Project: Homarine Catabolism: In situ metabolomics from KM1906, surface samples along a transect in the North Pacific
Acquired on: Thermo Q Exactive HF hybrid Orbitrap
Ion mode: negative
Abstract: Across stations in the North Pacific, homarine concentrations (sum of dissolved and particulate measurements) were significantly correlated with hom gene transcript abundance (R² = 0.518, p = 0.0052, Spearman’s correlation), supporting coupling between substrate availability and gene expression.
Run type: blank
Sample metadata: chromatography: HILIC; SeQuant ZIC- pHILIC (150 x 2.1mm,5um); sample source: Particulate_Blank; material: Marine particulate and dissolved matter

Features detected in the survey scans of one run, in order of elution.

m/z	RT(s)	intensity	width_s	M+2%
212.236	4	2.7e5	9	-
157.998	5	2.7e5	6	-
227.136	5	2.6e5	7	-
63.991	5	2.1e5	4	-
115.003	5	2.1e5	15	-
112.998	5	1.9e5	5	-
62.984	5	1.6e5	9	-
76.997	5	1.3e5	6	-
137.035	6	2.2e5	3	-
244.021	7	7.2e4	6	-
100.985	8	1.9e5	23	-
122.024	8	9.1e4	8	-
146.965	9	3.0e5	4	-
227.130	9	1.3e5	14	-
119.946	9	1.0e5	7	-
114.018	9	7.4e4	8	-
117.091	10	2.6e5	76	-
114.935	10	2.4e5	48	-
116.933	10	1.1e5	18	-
61.001	11	1.6e5	8	-
238.018	11	6.6e4	18	-
171.102	12	7.2e4	46	-
122.967	12	6.9e4	13	-
277.145	12	5.8e4	6	-
265.158	12	5.7e4	8	-
136.948	13	1.2e5	80	-
187.097	13	8.3e4	10	-
80.011	15	8.9e4	31	-
350.861	16	7.1e4	17	-
109.941	18	1.9e5	137	-
111.019	18	5.6e4	9	-
68.013	19	1.5e5	8	-
145.051	19	1.5e5	10	-
171.066	19	8.1e4	13	-
114.019	19	7.1e4	9	-
124.011	19	4.0e4	8	-
298.914	20	6.9e4	10	-
61.036	20	6.0e4	7	-
140.965	20	5.0e4	11	-
227.125	22	9.9e4	9	-
292.192	22	7.7e4	10	-
221.154	23	8.7e4	44	-
201.113	23	8.6e4	48	-
337.331	23	6.7e4	15	-
253.217	23	6.0e4	9	-
98.966	23	5.0e4	10	-
219.175	24	4.8e4	6	-
111.936	24	8.8e4	51	-
198.022	24	6.1e4	7	-
185.010	24	6.0e4	7	-
238.128	25	8.7e4	50	-
288.910	25	5.1e4	11	-
139.937	26	1.4e5	78	-
95.028	26	4.1e4	8	-
227.122	27	9.3e4	13	-
76.990	27	5.6e4	13	-
99.925	27	4.3e4	8	-
132.056	29	1.6e5	6	-
211.912	30	2.8e5	9	-
273.884	30	7.9e4	46	-
212.235	31	1.9e5	13	-
212.017	31	1.1e5	10	-
123.008	32	5.6e4	7	-
265.158	33	5.6e4	30	-
265.149	34	6.8e4	39	-
134.035	34	5.0e4	6	-
187.097	35	7.9e4	19	-
215.082	35	5.9e4	18	-
164.035	37	6.4e4	13	-
112.985	37	5.1e4	10	-
114.019	39	6.5e4	20	-
227.115	40	1.1e5	17	-
269.249	40	7.0e4	43	-
61.001	41	1.9e5	39	-
195.906	41	1.6e5	52	-
339.904	41	6.6e4	28	-
100.039	42	7.8e4	12	-
312.172	42	5.7e4	5	-
98.966	42	5.2e4	7	-
134.972	44	5.4e4	13	-
109.040	45	2.9e5	5	-
107.035	45	2.6e5	6	-
151.039	45	5.8e4	17	-
188.093	45	5.4e4	18	-
138.940	46	6.8e4	9	-
134.960	48	7.5e4	30	-
170.027	48	6.8e4	11	-
94.931	48	6.8e4	8	-
326.188	48	6.1e4	9	-
122.967	48	6.0e4	24	-
253.217	49	6.6e4	24	-
72.992	49	6.1e4	14	-
95.028	49	5.0e4	11	-
143.071	50	5.8e4	9	-
168.989	50	4.9e4	6	-
227.111	51	9.3e4	17	-
170.996	51	7.1e4	44	-
112.985	51	4.6e4	8	-
219.175	52	8.0e4	17	-
158.126	52	4.1e4	8	-
